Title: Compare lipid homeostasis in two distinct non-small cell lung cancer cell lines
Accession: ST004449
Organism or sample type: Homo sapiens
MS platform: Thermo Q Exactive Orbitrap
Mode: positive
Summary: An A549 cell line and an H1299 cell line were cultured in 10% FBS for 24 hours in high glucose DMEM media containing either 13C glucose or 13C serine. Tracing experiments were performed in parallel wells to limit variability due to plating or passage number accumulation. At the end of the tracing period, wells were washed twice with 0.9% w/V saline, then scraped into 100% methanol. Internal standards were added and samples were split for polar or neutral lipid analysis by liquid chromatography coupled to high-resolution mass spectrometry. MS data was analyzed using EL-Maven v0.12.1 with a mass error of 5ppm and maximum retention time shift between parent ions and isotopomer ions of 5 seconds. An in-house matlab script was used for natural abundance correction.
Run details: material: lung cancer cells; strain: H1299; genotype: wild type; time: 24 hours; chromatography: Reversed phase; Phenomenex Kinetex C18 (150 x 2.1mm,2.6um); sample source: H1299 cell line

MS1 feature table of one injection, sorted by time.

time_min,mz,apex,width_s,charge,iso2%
14.89,600.5880,1.0e6,5,-,-
14.89,615.6383,8.5e5,5,1,-
14.89,851.6672,7.5e5,10,-,-
14.89,596.5744,6.8e5,5,-,-
14.89,559.5306,5.7e5,6,-,-
14.89,875.6926,5.2e5,10,-,-
14.89,714.6250,4.6e5,8,-,-
14.89,792.6389,4.6e5,6,-,-
14.89,715.6298,4.4e5,7,-,-
14.89,795.6509,4.1e5,7,-,-
14.89,604.5402,4.0e5,5,1,-
14.89,616.5806,4.0e5,5,1,-
14.89,620.5977,3.8e5,10,1,-
14.89,594.5675,3.1e5,5,-,-
14.90,566.5542,3.0e6,5,1,-
14.90,576.5877,2.5e6,5,1,-
14.90,574.5809,2.5e6,6,-,-
14.90,572.5743,2.0e6,6,-,-
14.90,562.5408,1.9e6,5,-,-
14.90,573.5776,1.7e6,5,-,-
14.90,879.7076,7.6e5,11,1,-
14.90,885.7279,4.0e5,10,-,-
14.90,617.6453,3.4e5,5,-,-
14.90,870.6374,3.3e5,5,1,-
14.90,606.5465,3.0e5,6,-,-
14.91,564.5474,2.9e6,5,1,-
14.91,568.5608,2.4e6,5,1,-
14.91,554.5136,2.0e6,5,1,19
14.91,563.5441,1.5e6,5,-,-
14.91,571.5709,1.3e6,6,-,-
14.91,580.6010,1.3e6,6,1,-
14.91,561.5374,1.0e6,5,-,-
14.91,591.4964,6.1e5,6,1,-
14.91,716.6352,4.2e5,10,1,-
14.91,884.7248,3.6e5,10,-,-
14.91,614.5735,3.3e5,6,-,-
14.91,873.6880,8.1e5,12,1,-
14.91,878.7040,6.9e5,10,-,-
14.91,558.5271,3.9e5,6,-,-
14.92,876.6965,6.1e5,10,-,-
14.92,786.6392,3.2e5,18,-,-
14.93,774.6020,2.9e6,7,1,34
14.93,869.6745,2.2e6,12,1,70
14.93,881.7145,7.5e5,11,1,-
14.93,850.6329,4.8e5,7,-,-
14.95,725.3975,9.8e5,5,1,-
14.95,740.6771,6.2e5,12,1,-
14.95,805.6698,5.7e5,14,-,-
14.95,662.5724,3.6e5,7,-,-
14.97,796.6677,1.0e6,6,1,-
14.97,803.6637,5.5e5,16,-,-
14.98,998.8319,1.0e6,6,1,96
14.98,632.6345,9.4e5,5,1,-
14.98,985.7887,5.6e5,6,-,-
14.98,1010.7796,4.6e5,5,1,-
14.98,962.7614,4.4e5,5,1,-
14.98,996.7334,2.6e6,6,1,21
14.98,831.6983,2.1e6,8,1,-
14.98,956.7408,1.8e6,5,1,-
14.98,990.8052,1.6e6,6,1,73
14.98,994.8185,9.6e5,6,1,99
14.98,1008.7736,7.6e5,6,-,-
14.98,1002.8450,7.2e5,5,1,63
14.98,970.7879,3.4e5,5,1,45
14.99,825.6786,1.1e6,8,-,-
14.99,579.5827,9.1e5,6,1,-
14.99,650.6448,8.8e5,5,1,-
14.99,1002.7534,6.6e5,6,1,-
14.99,837.7174,5.8e5,8,1,66
14.99,1024.9416,4.5e5,40,1,-
15.00,821.6655,2.9e6,9,1,53
15.00,895.6901,2.0e6,7,1,73
15.00,829.6920,2.0e6,8,-,-
15.00,828.6888,1.9e6,9,-,-
15.00,830.6946,1.8e6,8,-,-
15.00,826.6822,1.4e6,9,-,-
15.00,827.6853,1.4e6,8,-,-
15.00,852.6762,8.2e5,9,-,-
15.00,899.7034,7.6e5,8,1,51
15.00,857.6928,6.1e5,8,1,37
15.00,968.7814,5.5e5,5,-,-
15.00,1012.7857,3.1e5,5,1,82
15.00,758.6516,3.1e5,12,-,-
15.01,892.6801,2.9e6,7,1,64
15.01,853.6793,1.6e6,8,1,79
15.01,833.7053,1.5e6,9,1,76
15.01,801.6570,5.3e5,19,-,-
15.01,548.5041,4.9e5,5,-,-
15.01,865.7201,4.8e5,8,1,71
15.01,1009.7766,4.6e5,6,-,-
15.01,958.7476,3.5e5,6,-,-
15.01,863.7130,3.4e5,6,1,-
15.02,633.6270,2.8e6,6,-,-
15.02,641.6536,2.6e6,6,1,-
15.02,634.6304,2.2e6,6,-,-
15.02,643.6605,1.2e6,6,1,47
15.02,642.5458,7.1e5,6,1,-
15.02,606.5671,5.4e5,7,-,-
15.02,678.6400,3.5e5,6,-,-
15.02,605.5634,3.1e5,6,-,-
15.03,972.7724,9.2e5,11,1,-
15.03,607.6203,8.7e5,6,-,-
15.03,610.5804,7.0e5,6,1,69
15.03,636.5759,6.7e5,7,1,-
15.03,644.6030,5.4e5,6,-,-
15.03,638.5831,4.2e5,6,-,-
15.03,641.5934,3.6e5,7,-,-
15.04,636.6371,2.4e6,6,-,-
15.04,800.6175,1.8e6,9,1,66
15.04,619.5802,1.8e6,6,-,-
15.04,632.5623,1.7e6,7,1,-
15.04,608.6238,1.2e6,6,-,-
15.04,804.6306,7.9e5,7,1,46
15.04,598.5401,7.3e5,6,1,-
15.04,608.5738,6.7e5,6,-,-
15.04,609.5770,5.5e5,5,-,-
15.04,643.5999,3.5e5,6,-,-
15.04,614.5935,3.5e5,6,-,-
15.04,602.6033,3.1e6,6,-,-
15.04,600.5967,3.0e6,6,-,-
15.04,598.5899,2.7e6,6,-,-
15.04,620.5836,2.3e6,6,-,-
15.04,603.6068,2.3e6,6,-,-
15.04,601.6000,2.2e6,6,-,-
15.04,850.6694,2.0e6,15,1,-
15.04,599.5934,2.0e6,6,-,-
15.04,620.5222,1.9e6,7,1,-
15.04,634.5690,1.3e6,7,1,-
15.04,804.7026,1.2e6,6,1,51
15.04,631.5592,1.1e6,7,-,-
15.04,626.5428,7.0e5,6,-,-
15.04,622.5290,6.6e5,7,1,-
15.04,630.5448,6.0e5,5,1,-
15.04,838.6309,5.5e5,10,1,34
15.04,1000.7677,5.3e5,6,1,-
15.04,808.7161,5.0e5,5,1,55
15.04,640.5897,4.4e5,6,-,-
15.04,642.5961,4.3e5,7,-,-
15.04,607.5702,4.2e5,7,-,-
15.04,840.7046,3.7e5,6,1,-
15.04,780.6721,3.5e5,7,1,-
15.04,786.6931,3.4e5,5,-,-
15.05,604.6101,2.8e6,6,1,-
15.05,585.5465,2.2e6,6,-,-
15.05,584.5430,2.0e6,6,-,-
15.05,606.6169,1.9e6,6,-,-
15.05,617.5122,1.7e6,7,1,21
15.05,630.5556,1.6e6,7,-,-
15.05,650.6270,1.5e6,6,1,-
15.05,628.5492,1.2e6,7,-,-
15.05,629.5524,1.2e6,6,-,-
15.05,798.6826,9.5e5,7,1,22
15.05,652.6339,8.8e5,6,1,-
15.05,595.5301,5.8e5,6,1,-
15.05,660.6606,3.2e5,7,1,86
15.05,645.6063,3.2e5,6,-,-
15.06,646.6133,1.5e6,6,1,66
15.07,1006.8816,4.4e5,39,-,-
15.08,729.6457,2.8e6,6,1,-
15.08,728.6407,2.7e6,6,-,-
15.08,839.7014,5.7e5,9,-,-
15.08,733.5964,3.9e5,6,-,-
15.08,992.9863,3.6e5,54,-,-
15.08,734.6010,3.2e5,6,1,-
15.10,1007.8850,3.2e5,32,-,-
15.11,794.6429,5.2e5,6,-,-
15.11,856.7108,1.3e6,8,-,-
15.11,789.6855,7.0e5,8,1,19
15.11,869.6611,3.0e5,6,1,71
15.12,858.7178,1.3e6,8,-,-
15.12,854.7044,1.2e6,8,-,-
15.12,852.6980,1.1e6,9,-,-
15.12,782.6070,1.1e6,12,1,24
15.12,853.7012,1.0e6,8,-,-
15.12,864.6465,4.6e5,9,1,61
15.13,859.7213,1.3e6,8,1,82
15.13,855.7080,1.1e6,8,-,-
15.13,666.6186,8.1e5,17,-,-
15.13,863.7346,5.6e5,9,1,58
15.14,857.7142,1.4e6,8,-,-
15.14,1442.4042,3.8e5,5,1,-
15.14,601.5198,3.2e5,6,-,-
15.15,824.6179,2.6e6,6,1,26
15.15,618.5459,5.7e5,5,1,-
15.17,846.5994,3.4e5,6,-,-
15.17,627.5349,3.2e5,20,-,-
15.18,654.5976,1.6e6,6,-,-
15.18,647.5721,1.4e6,5,1,17
15.18,660.6145,1.4e6,290,1,15
15.18,772.6670,7.7e5,10,-,-
15.18,665.6625,7.3e5,7,1,84
15.18,644.5621,7.2e5,5,1,18
15.18,662.6525,5.2e5,7,-,-
15.18,669.6759,3.7e5,6,1,-
15.18,649.6095,2.1e6,7,-,-
15.18,659.6118,7.7e5,6,-,-
15.18,663.6558,7.0e5,6,-,-
15.18,676.5327,6.2e5,6,1,-
15.19,652.6197,2.5e6,7,-,-
15.19,650.6130,2.0e6,7,-,-
15.19,657.6351,1.8e6,7,1,-
15.19,647.6026,1.1e6,7,-,-
15.19,659.6422,9.6e5,7,1,72
15.19,648.5447,8.7e5,7,1,27
15.19,773.6720,8.5e5,9,1,-
15.19,624.5556,6.9e5,6,1,-
15.19,664.6592,5.3e5,7,-,-
15.19,637.5708,4.0e5,5,-,-
15.19,621.5465,3.8e5,6,-,-
15.19,662.5910,3.5e5,7,1,53
15.20,646.5379,1.9e6,7,1,-
15.20,648.6062,1.3e6,7,-,-
15.20,658.5781,6.1e5,7,1,86
15.20,656.5725,5.1e5,7,-,-
15.20,667.6223,4.3e5,19,-,-
15.20,654.5655,3.7e5,7,-,-
15.20,628.6199,3.1e5,5,-,-
15.21,616.5792,2.0e6,6,-,-
15.21,815.7016,1.9e6,6,1,-
15.21,617.5828,1.4e6,6,-,-
15.21,614.5724,1.4e6,7,-,-
15.21,643.5280,1.3e6,7,1,27
15.21,615.5766,1.1e6,6,-,-
15.21,622.5993,1.1e6,6,1,-
15.21,646.5992,9.5e5,7,-,-
15.21,613.5698,6.8e5,6,-,-
15.21,612.5663,6.3e5,6,-,-
15.21,611.5622,5.6e5,6,-,-
15.21,624.6072,4.4e5,6,1,66
15.21,657.5756,3.9e5,7,-,-
15.21,630.6272,3.2e5,5,1,88
15.22,618.5857,2.0e6,6,1,88
15.22,854.6464,8.8e5,6,1,63
15.22,872.6153,5.6e5,6,1,34
15.24,976.7676,4.4e5,6,1,-
15.25,811.6329,1.4e6,6,1,67
15.25,830.6047,9.9e5,6,1,19
15.25,662.5724,9.3e5,6,1,-
15.25,827.7014,8.5e5,8,-,-
15.25,601.4867,7.4e5,85,-,-
15.25,920.7010,3.7e5,12,-,-
15.25,921.7035,3.6e5,11,-,-
15.25,638.6272,3.1e5,5,1,-
15.25,740.6405,3.0e5,42,-,-
15.26,815.6471,3.8e5,6,-,-
15.26,922.7085,3.6e5,21,-,-
15.26,616.6026,3.5e5,6,1,-
15.26,666.5859,3.4e5,7,1,-
15.27,688.5883,5.0e5,9,1,34
15.28,691.5985,7.6e5,10,1,75
15.28,705.6453,5.8e5,7,1,49
15.28,828.7060,4.4e5,8,1,-
15.28,699.6255,3.7e5,7,-,-
15.29,632.5615,6.1e5,6,1,-
15.29,701.6320,6.0e5,7,1,107
15.30,644.6028,3.0e5,4,1,-
15.31,700.6287,3.3e5,6,-,-
15.31,923.7117,3.2e5,21,-,-
15.32,872.6936,7.2e5,15,1,72
15.32,565.5196,4.4e5,16,-,-
15.32,673.5880,3.1e5,6,1,40
15.32,896.6942,9.7e5,8,1,75
15.32,899.7041,8.7e5,8,1,52
15.32,895.6912,8.3e5,7,-,-
15.32,761.6167,4.4e5,7,1,102
15.33,826.6693,6.8e5,8,1,-
15.33,875.7034,5.8e5,15,1,57
15.34,810.6831,1.9e6,6,1,-
15.34,870.6869,5.9e5,14,-,-
15.34,864.6917,5.0e5,6,1,-
15.35,758.6069,1.6e6,8,1,30
15.35,850.6698,1.5e6,7,1,-
15.36,772.2749,7.2e5,5,1,42
15.36,798.6829,4.6e5,8,1,-
15.36,988.7675,3.2e5,6,1,-
15.39,868.6801,7.1e5,16,1,-
15.39,871.6903,5.8e5,16,-,-
15.40,692.6554,6.3e5,7,1,-
15.42,641.6223,3.2e5,8,1,78
15.43,826.7449,3.0e6,6,1,108
15.43,814.7542,1.2e6,6,1,78
15.43,842.7985,8.0e5,6,1,83
15.44,834.6797,2.8e6,7,1,18
15.44,834.7716,2.7e6,6,1,68
15.44,840.6999,2.3e6,7,1,62
15.44,804.7211,1.8e6,6,1,74
15.44,620.5980,1.5e6,7,1,-
15.44,615.5801,1.5e6,7,1,-
15.44,632.6333,1.4e6,6,1,27
15.44,838.7850,1.4e6,6,1,65
15.44,844.7132,1.2e6,6,1,73
15.44,810.7411,1.2e6,6,1,107
15.44,650.6448,1.1e6,6,1,30
15.44,817.7163,8.1e5,8,-,-
15.44,852.7400,7.7e5,7,1,96
15.44,848.7266,6.1e5,7,1,109
15.44,856.7534,5.8e5,7,1,67
15.44,846.8119,5.4e5,6,1,58
15.44,629.5824,4.5e5,8,1,-
15.44,860.7684,4.0e5,8,1,57
15.44,718.6174,3.3e5,8,-,-
15.44,789.6977,3.2e5,8,-,-
15.44,876.6846,3.1e5,7,1,-
15.45,808.7346,9.7e5,6,1,-
15.46,787.6912,3.3e5,7,-,-
15.46,614.5768,2.2e6,6,-,-
15.46,652.5329,5.9e5,6,1,19
15.46,717.6138,5.2e5,8,-,-
15.46,594.5454,4.4e5,8,-,-
15.46,649.5874,4.1e5,6,-,-
15.46,606.5849,3.2e5,7,1,-
15.47,568.2967,2.9e6,370,-,-
15.47,776.6536,2.2e6,7,1,17
15.47,800.6541,1.4e6,8,1,-
15.47,595.5603,1.3e6,5,-,-
15.47,630.5975,1.2e6,6,-,-
15.47,857.7016,4.6e5,7,1,-
15.47,779.6636,3.8e5,7,1,92
15.47,714.6034,3.8e5,8,1,50
15.47,626.5721,3.7e5,7,1,-
15.47,880.8339,3.5e5,34,-,-
15.47,788.6939,3.4e5,8,-,-
15.47,832.6224,3.4e5,6,1,-
15.47,918.6958,3.1e5,21,-,-
15.47,791.7039,3.1e5,8,1,79
15.47,659.6213,3.0e5,5,-,-
15.47,924.7159,3.0e5,19,-,-
15.48,852.6850,9.6e5,14,-,-
15.48,719.6203,6.3e5,8,1,-
15.48,591.5351,3.6e5,8,1,-
15.48,784.6225,3.4e5,12,-,-
15.48,856.6984,3.1e5,6,-,-
15.49,646.5820,1.6e6,5,1,13
15.50,686.5744,2.7e6,6,1,-
15.50,680.6131,6.4e5,6,-,-
15.50,838.7142,5.5e5,6,1,-
15.50,848.7478,4.0e5,6,1,104
15.51,853.6882,5.5e5,12,1,97
15.51,844.7342,5.0e5,6,1,85
15.52,535.5453,3.1e5,9,-,-
15.52,684.6505,5.2e5,6,1,-
15.52,860.6937,3.9e5,9,1,56
15.56,807.6866,6.8e5,10,-,-
15.57,809.6930,4.5e5,10,1,-
15.59,808.6231,8.8e5,7,1,18
15.59,746.6089,1.3e6,6,1,15
15.59,805.6800,6.0e5,10,1,-
15.59,808.6896,4.0e5,9,-,-
15.60,622.6137,1.2e6,6,1,-
15.60,657.6041,4.8e5,9,1,19
15.60,606.6096,4.3e5,6,1,-
15.60,624.6203,4.1e5,6,1,-
15.61,802.6698,2.5e6,8,1,24
15.61,604.6031,1.3e6,6,1,-
15.61,554.5814,8.1e5,6,1,-
15.61,558.5948,6.9e5,6,-,-
15.61,835.7681,5.9e5,7,-,-
15.61,894.6959,5.4e5,15,-,-
15.61,546.5546,4.6e5,6,-,-
15.61,566.6216,3.7e5,6,1,-
15.61,841.7880,3.2e5,7,-,-
15.61,626.6272,3.0e5,6,1,-
15.62,837.6826,3.1e6,7,1,25
15.62,831.7542,1.4e6,8,1,69
15.62,550.5681,1.1e6,5,1,-
15.62,568.5786,1.1e6,5,1,-
15.62,552.5746,1.1e6,6,1,-
15.62,560.6016,8.9e5,5,-,-
15.62,566.5717,8.9e5,6,-,-
15.62,578.6121,8.8e5,6,-,-
15.62,572.5919,8.2e5,5,1,-
15.62,540.5345,7.8e5,6,1,24
15.62,564.6151,6.9e5,5,1,-
15.62,567.5751,6.8e5,6,-,-
15.62,574.5988,5.6e5,6,-,-
15.62,577.6088,4.9e5,5,-,-
15.62,575.6022,4.8e5,5,-,-
15.62,555.5351,4.8e5,6,1,-
15.62,584.6324,4.0e5,6,1,-
15.62,557.5915,3.8e5,6,-,-
15.63,827.7408,1.9e6,7,1,91
15.63,823.7285,1.6e6,7,1,102
15.63,570.5852,1.0e6,5,1,-
15.63,580.6188,8.5e5,5,1,-
15.63,548.5613,7.6e5,6,-,-
15.63,562.6083,7.6e5,6,1,-
15.63,576.6054,7.3e5,5,-,-
15.63,549.5647,6.7e5,5,-,-
15.63,582.6256,6.3e5,5,1,-
15.63,579.6156,5.6e5,5,-,-
15.63,561.6049,5.5e5,5,-,-
15.63,564.5653,4.9e5,5,-,-
15.63,547.5580,4.5e5,5,-,-
15.64,834.6377,1.0e6,7,1,-
15.64,558.5451,7.2e5,5,1,24
15.64,556.5881,6.0e5,5,-,-
15.64,693.6285,5.4e5,6,1,-
15.64,537.5245,5.1e5,6,1,-
15.64,619.6522,5.0e5,5,1,-
15.64,559.5982,5.0e5,6,-,-
